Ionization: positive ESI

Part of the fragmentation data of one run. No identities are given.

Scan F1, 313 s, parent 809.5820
{"x": [83.088,84.084,95.087,109.106,111.125,123.124,211.213,509.469,510.474], "RelativeIntensity": [4,5,22,7,6,6,6,100,28]}

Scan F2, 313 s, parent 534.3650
{"x": [86.102,123.122,137.073,145.074,146.068,175.953,248.106,290.121,308.129,367.330,368.128,392.281,393.276,432.141,499.328,507.220,518.059,534.363], "RelativeIntensity": [2,2,23,3,2,2,2,4,12,4,1,2,1,1,2,4,2,100]}

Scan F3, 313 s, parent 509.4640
{"x": [70.069,79.061,81.072,84.048,95.088,97.077,102.058,102.066,115.091,135.117,136.085,157.104,226.133,267.029,296.888,340.810,389.102,470.033], "RelativeIntensity": [37,15,18,56,27,14,42,9,100,10,11,8,11,7,7,8,8,14]}

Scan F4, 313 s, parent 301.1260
{"x": [84.085,91.058,98.988,102.058,123.993,130.091,157.929,176.120,200.930,204.067,206.041,229.164,231.253,241.026,242.230,248.995,249.999,285.316], "RelativeIntensity": [100,12,10,5,4,8,4,5,5,4,5,4,5,10,4,5,4,4]}

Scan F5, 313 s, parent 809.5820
{"x": [95.088,97.105,109.102,111.120,123.119,137.137,211.214,301.124,509.471,510.471,511.480], "RelativeIntensity": [24,7,7,9,14,5,10,9,100,24,7]}

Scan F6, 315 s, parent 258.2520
{"x": [71.084,71.091,72.048,74.062,83.094,85.107,90.062,123.057,133.104,149.081,156.964,169.056,186.061,212.251,230.256,231.255,240.236,241.242], "RelativeIntensity": [7,10,88,11,5,4,5,5,4,31,5,5,5,9,100,10,31,9]}

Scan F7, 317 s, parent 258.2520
{"x": [72.049,73.051,74.063,83.090,85.109,86.106,88.076,108.043,118.922,155.035,169.064,199.107,210.027,212.245,213.249,230.253,235.296,240.237], "RelativeIntensity": [100,9,5,4,4,8,5,6,12,4,9,4,13,33,5,65,13,33]}

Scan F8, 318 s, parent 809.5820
{"x": [95.090,109.107,111.119,123.120,301.125,509.468,510.474], "RelativeIntensity": [10,6,4,8,7,100,27]}

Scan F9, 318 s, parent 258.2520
{"x": [57.072,69.075,71.091,72.048,73.053,85.102,86.062,118.920,136.937,156.090,156.964,180.922,200.935,212.243,230.257,240.242,241.241], "RelativeIntensity": [6,6,12,96,6,19,5,13,6,5,6,10,5,66,100,19,13]}

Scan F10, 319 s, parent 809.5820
{"x": [84.085,95.090,109.105,123.121,211.216,509.469,510.475], "RelativeIntensity": [5,11,11,6,5,100,29]}

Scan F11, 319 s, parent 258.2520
{"x": [121.958,128.059,135.061,138.956,146.127,184.028,184.090,195.121,200.929,202.921,212.243,213.238,227.141,230.258,231.258,240.237,240.256,241.242], "RelativeIntensity": [6,13,7,15,6,21,7,6,11,6,21,39,6,100,30,23,8,12]}

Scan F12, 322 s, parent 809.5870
{"x": [81.054,84.086,95.089,96.095,109.107,123.123,509.469,510.476], "RelativeIntensity": [6,10,11,5,4,5,100,33]}

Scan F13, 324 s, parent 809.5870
{"x": [81.075,95.089,97.104,109.108,123.119,299.263,509.471,510.467], "RelativeIntensity": [5,16,8,5,6,5,100,30]}

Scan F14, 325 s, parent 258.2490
{"x": [71.090,72.049,72.095,90.060,102.054,117.066,133.060,137.973,144.060,153.067,199.225,200.948,212.242,213.243,230.254,231.254,231.270,240.236], "RelativeIntensity": [13,100,6,10,10,20,6,6,9,9,7,11,18,7,22,15,7,20]}

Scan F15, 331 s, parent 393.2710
{"x": [145.102,153.039,212.260,213.239,216.108,247.820,285.132,350.085,351.334,358.236,379.271], "RelativeIntensity": [33,46,43,62,38,41,35,33,61,100,41]}

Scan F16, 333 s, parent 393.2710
{"x": [112.091,121.100,145.101,169.067,171.083,204.115,258.907,266.983,305.992,339.872,346.995,349.207,352.233,377.255,393.269], "RelativeIntensity": [13,5,7,7,5,6,8,5,5,5,5,11,9,5,100]}

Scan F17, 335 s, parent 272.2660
{"x": [77.046,86.063,87.047,131.920,212.241,213.246,228.229,230.255,231.257,235.175,254.253], "RelativeIntensity": [13,5,11,5,41,6,4,100,8,7,4]}

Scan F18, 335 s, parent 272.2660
{"x": [86.063,87.049,212.247,213.253,230.256,231.259,254.264], "RelativeIntensity": [4,8,19,6,100,23,4]}

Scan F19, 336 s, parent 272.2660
{"x": [86.064,87.047,212.243,230.255,231.258,254.244], "RelativeIntensity": [8,12,38,100,17,6]}

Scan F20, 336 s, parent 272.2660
{"x": [86.066,87.049,212.245,213.245,230.254,231.260,254.253], "RelativeIntensity": [5,11,20,5,100,18,8]}

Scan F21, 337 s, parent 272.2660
{"x": [87.048,212.244,230.255,231.260,254.253], "RelativeIntensity": [6,22,100,10,5]}

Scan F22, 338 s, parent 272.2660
{"x": [71.088,85.105,86.065,87.049,140.061,212.247,213.246,230.256,231.259,254.257], "RelativeIntensity": [6,5,6,12,7,25,11,100,26,11]}

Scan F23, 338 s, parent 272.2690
{"x": [86.062,212.244,230.255,231.259,254.256], "RelativeIntensity": [8,43,100,20,9]}

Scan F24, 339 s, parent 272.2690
{"x": [86.065,87.050,212.245,230.255,231.263], "RelativeIntensity": [9,5,27,100,10]}

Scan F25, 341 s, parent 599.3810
{"x": [84.085,85.100,95.085,111.098,186.116,283.130,299.267,300.280,358.155,387.229], "RelativeIntensity": [24,5,5,4,4,5,100,10,5,5]}

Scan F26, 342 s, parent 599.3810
{"x": [83.088,84.085,95.089,108.105,109.103,111.096,129.106,130.107,137.140,149.135,299.268,300.267], "RelativeIntensity": [4,54,18,4,6,7,14,4,4,5,100,19]}

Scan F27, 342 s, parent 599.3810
{"x": [81.073,84.085,95.093,104.038,107.087,129.107,299.267,300.268], "RelativeIntensity": [5,38,6,7,8,13,100,25]}

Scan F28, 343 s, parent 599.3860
{"x": [81.072,84.084,123.120,129.108,284.121,299.269,300.273], "RelativeIntensity": [10,43,8,15,5,100,26]}

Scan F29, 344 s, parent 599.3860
{"x": [81.072,84.085,85.089,95.089,111.122,129.102,155.021,186.117,299.266,299.299,300.268,476.157], "RelativeIntensity": [9,41,4,6,5,11,5,6,100,8,24,5]}

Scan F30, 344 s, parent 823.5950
{"x": [81.073,84.083,95.091,109.103,123.120,299.267,523.486,524.488,525.492], "RelativeIntensity": [5,4,11,9,7,5,100,42,4]}

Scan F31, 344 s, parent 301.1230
{"x": [66.044,84.085,98.981,98.992,131.089,202.870,289.979], "RelativeIntensity": [5,100,6,6,11,7,10]}

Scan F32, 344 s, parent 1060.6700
{"x": [135.071,209.123,391.279,464.263,493.269,575.268,594.362,658.509,707.457,708.454,744.478,816.491,817.512,834.510,903.755,947.598,948.584,1060.677], "RelativeIntensity": [1,2,3,2,1,2,4,1,8,1,2,7,1,2,2,4,3,100]}

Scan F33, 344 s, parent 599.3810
{"x": [84.084,85.093,95.088,111.097,129.108,299.264,300.276,348.172], "RelativeIntensity": [35,4,8,10,9,100,8,6]}

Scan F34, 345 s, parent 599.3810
{"x": [83.092,84.085,85.105,86.111,95.088,109.105,125.135,129.109,130.091,243.241,266.084,299.268,300.273,301.129,324.245,348.153,355.013,476.146], "RelativeIntensity": [10,46,6,5,15,10,6,5,11,5,11,100,22,7,5,5,8,8]}

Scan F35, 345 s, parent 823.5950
{"x": [84.085,95.089,109.108,111.122,523.486,524.490], "RelativeIntensity": [6,11,6,4,100,31]}

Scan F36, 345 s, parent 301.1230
{"x": [84.085,85.087,91.061,97.045,98.987,103.044,118.087,129.108,148.904,148.922,164.897,183.024,183.094,183.121,205.111,205.976,225.164,227.894], "RelativeIntensity": [100,18,6,5,22,10,5,8,11,8,8,5,6,5,5,10,6,5]}

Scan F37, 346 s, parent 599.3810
{"x": [84.085,85.088,95.090,109.107,111.095,113.134,129.108,227.041,243.239,284.100,299.266,300.272], "RelativeIntensity": [48,4,12,6,5,4,13,6,4,5,100,22]}

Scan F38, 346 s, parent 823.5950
{"x": [84.084,95.089,97.104,109.105,123.122,137.138,523.485,524.490,525.479], "RelativeIntensity": [5,15,4,5,4,5,100,26,5]}

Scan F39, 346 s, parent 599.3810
{"x": [71.088,84.084,85.087,86.102,95.088,98.985,111.100,123.120,129.109,130.115,177.169,228.200,243.004,243.241,299.267,300.272,538.236], "RelativeIntensity": [5,58,9,9,5,5,5,4,10,6,6,6,5,7,100,22,5]}

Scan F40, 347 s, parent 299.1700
{"x": [84.085,88.078,98.991,115.060,129.112,139.119,158.075,195.924,198.224,239.257,281.145], "RelativeIntensity": [100,9,14,5,10,4,6,5,4,7,4]}

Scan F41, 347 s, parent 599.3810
{"x": [71.089,83.088,84.050,84.084,95.089,102.059,103.042,109.111,111.123,129.116,130.091,155.025,186.122,266.077,299.270,300.271,348.168,529.155], "RelativeIntensity": [5,11,9,50,13,5,6,8,6,13,5,5,4,7,100,14,6,5]}

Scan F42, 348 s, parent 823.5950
{"x": [81.074,95.090,109.105,123.119,523.483,524.486,525.489], "RelativeIntensity": [5,10,8,5,100,27,6]}

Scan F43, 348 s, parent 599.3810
{"x": [84.085,86.095,95.093,102.059,103.042,111.121,129.109,186.115,226.223,228.237,299.267,348.155,433.351], "RelativeIntensity": [17,9,9,8,7,4,7,18,7,6,100,4,5]}

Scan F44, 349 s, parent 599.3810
{"x": [67.058,84.047,84.085,86.102,103.044,109.109,110.061,129.107,129.131,132.113,136.934,148.120,266.104,299.266,300.266,383.220,471.840,476.164], "RelativeIntensity": [9,10,49,28,8,5,8,17,8,6,7,6,6,100,23,7,6,8]}

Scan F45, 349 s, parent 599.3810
{"x": [69.073,81.072,84.086,86.099,91.062,95.088,102.056,109.107,129.102,139.121,153.131,190.153,195.127,203.146,243.233,299.265,300.275,406.159], "RelativeIntensity": [25,10,43,13,9,68,11,8,41,10,13,10,10,15,9,100,15,10]}

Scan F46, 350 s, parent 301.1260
{"x": [84.086,85.088,85.110,94.068,98.985,164.065,245.139,277.204], "RelativeIntensity": [100,15,7,16,5,4,6,5]}

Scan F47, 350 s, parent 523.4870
{"x": [67.056,68.059,81.075,85.104,91.062,95.064,95.090,96.102,97.105,109.106,225.202,290.865,299.258,348.297,349.150,390.092,399.287,454.311], "RelativeIntensity": [7,13,20,8,8,7,100,6,8,9,7,6,6,14,6,7,5,7]}

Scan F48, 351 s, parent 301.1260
{"x": [84.084,85.089,98.981,98.992,129.112,155.012,224.245,276.894], "RelativeIntensity": [100,8,25,13,8,4,5,4]}

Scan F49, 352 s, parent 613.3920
{"x": [71.091,84.086,85.087,94.068,103.042,112.099,129.108,186.128,221.218,237.996,239.245,283.107,283.122,313.284,314.283,336.870,390.108,462.136], "RelativeIntensity": [5,83,9,6,5,6,13,4,37,5,16,9,6,100,18,6,4,9]}

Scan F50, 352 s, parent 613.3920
{"x": [81.076,84.085,94.070,101.110,112.082,123.120,173.028,186.119,197.115,204.132,266.085,301.114,312.277,313.283,314.283,341.134,462.134], "RelativeIntensity": [7,76,8,9,7,6,5,12,4,5,30,5,5,100,6,5,5]}

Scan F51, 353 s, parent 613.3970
{"x": [84.085,85.089,95.091,103.048,111.096,129.110,155.009,169.097,186.115,238.079,283.112,296.854,313.283,314.282,358.143,424.333,461.146,542.151], "RelativeIntensity": [64,7,13,5,7,9,7,8,7,6,5,5,100,13,5,4,4,7]}

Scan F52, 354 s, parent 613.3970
{"x": [79.059,84.086,85.107,103.044,109.114,111.098,129.108,130.092,146.112,186.123,204.133,240.237,312.209,313.281,314.285,315.296,377.108,418.113], "RelativeIntensity": [4,100,7,12,5,9,42,4,10,13,6,16,4,99,19,5,4,4]}

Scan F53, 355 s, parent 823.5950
{"x": [81.074,84.083,95.089,109.103,123.123,523.484,524.488], "RelativeIntensity": [4,7,14,7,6,100,29]}

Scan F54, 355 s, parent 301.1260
{"x": [57.033,77.039,84.083,98.985,130.088,240.936,301.126], "RelativeIntensity": [4,11,100,12,7,5,6]}

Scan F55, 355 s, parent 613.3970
{"x": [84.084,95.089,101.111,103.040,109.104,111.098,123.123,129.108,186.127,313.283,314.270,314.296,315.291,319.022,367.337,369.053,473.354,507.391], "RelativeIntensity": [76,7,8,8,11,18,12,12,8,100,12,7,7,9,6,7,9,11]}

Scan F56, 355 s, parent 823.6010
{"x": [81.075,95.090,109.104,523.485,524.488,525.488], "RelativeIntensity": [6,11,6,100,31,6]}

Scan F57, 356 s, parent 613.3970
{"x": [84.084,95.089,98.982,101.109,111.101,123.122,186.118,204.123,237.220,239.250,240.245,313.282,314.288,319.397,461.143,590.523], "RelativeIntensity": [61,9,6,4,4,5,11,4,5,4,5,100,20,5,8,7]}

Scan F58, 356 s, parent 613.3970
{"x": [83.087,84.084,85.089,86.106,95.088,97.105,101.112,129.109,153.071,186.118,221.162,239.243,257.245,266.095,313.281,314.287], "RelativeIntensity": [9,72,10,8,4,5,6,6,6,11,4,5,4,5,100,29]}

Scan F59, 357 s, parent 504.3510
{"x": [137.073,147.057,179.061,248.114,390.264,486.344,504.352], "RelativeIntensity": [55,6,2,3,3,11,100]}

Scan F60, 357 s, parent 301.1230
{"x": [84.085,85.089,98.987,109.041,111.096,185.118], "RelativeIntensity": [100,11,11,7,9,7]}

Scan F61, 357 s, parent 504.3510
{"x": [137.073,138.073,147.052,201.132,249.115,390.282,460.365,504.354], "RelativeIntensity": [42,3,3,3,6,3,4,100]}

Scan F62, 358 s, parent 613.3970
{"x": [84.085,85.087,85.105,95.090,103.042,129.108,130.108,313.282,314.289], "RelativeIntensity": [44,8,5,5,10,6,6,100,12]}

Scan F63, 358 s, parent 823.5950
{"x": [84.085,95.087,97.105,211.213,523.485,524.490], "RelativeIntensity": [5,13,6,5,100,27]}

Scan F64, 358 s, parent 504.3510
{"x": [137.075,152.044,153.076,253.165,291.221,390.278,397.406,485.313,486.335,504.352], "RelativeIntensity": [48,3,2,2,3,3,3,2,3,100]}

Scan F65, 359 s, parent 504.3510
{"x": [86.099,137.072,138.071,249.103,266.121,305.093,329.256,362.275,363.277,390.264,403.783,407.296,461.312,482.166,485.323,487.341,489.206,504.355], "RelativeIntensity": [6,45,2,4,4,3,3,2,3,9,3,4,2,2,2,3,6,100]}

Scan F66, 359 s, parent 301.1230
{"x": [84.084,84.109,85.088,98.988,207.881], "RelativeIntensity": [100,4,13,16,5]}

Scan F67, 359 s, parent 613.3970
{"x": [81.073,84.084,95.091,97.105,101.111,129.108,152.062,186.118,313.284,314.286,377.102,518.779], "RelativeIntensity": [6,62,7,6,4,9,4,9,100,13,5,8]}

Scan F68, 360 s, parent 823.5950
{"x": [81.075,95.089,109.104,211.213,239.248,285.249,523.485,524.486,525.494], "RelativeIntensity": [6,12,5,4,4,5,100,32,7]}

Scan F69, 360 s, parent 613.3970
{"x": [84.085,85.088,93.072,95.089,97.070,103.043,109.104,129.106,186.120,266.067,266.083,313.281,314.277,613.389], "RelativeIntensity": [55,7,5,4,6,13,4,23,4,9,5,100,16,12]}

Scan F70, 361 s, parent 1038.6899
{"x": [86.101,199.188,201.130,227.184,229.125,245.192,326.251,328.190,336.225,342.211,354.235,441.278,449.309,467.323,485.337,554.379,580.413,685.467], "RelativeIntensity": [28,44,26,99,33,38,23,75,100,48,73,90,30,39,36,23,22,83]}

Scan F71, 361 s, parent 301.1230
{"x": [84.085,88.076,95.069,98.987,186.120,204.116], "RelativeIntensity": [100,7,5,12,18,4]}

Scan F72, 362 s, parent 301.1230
{"x": [82.068,84.085,98.987,130.087,186.098,187.106,188.157,191.094,200.931,200.942,219.943,229.115,233.134,262.153], "RelativeIntensity": [7,100,16,5,7,5,9,9,4,4,5,5,5,4]}

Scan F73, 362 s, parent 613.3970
{"x": [84.084,95.091,101.115,129.111,130.090,155.017,159.122,186.125,203.141,204.130,265.080,313.283,314.294,316.139,462.145], "RelativeIntensity": [94,8,11,19,5,17,4,6,4,14,6,100,14,5,5]}

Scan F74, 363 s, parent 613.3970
{"x": [84.085,85.083,94.069,95.100,101.113,103.042,111.097,112.076,129.109,149.102,203.146,239.246,313.284,314.291,466.083,560.336,577.345], "RelativeIntensity": [100,12,7,4,7,8,17,5,18,4,5,6,72,13,6,7,4]}
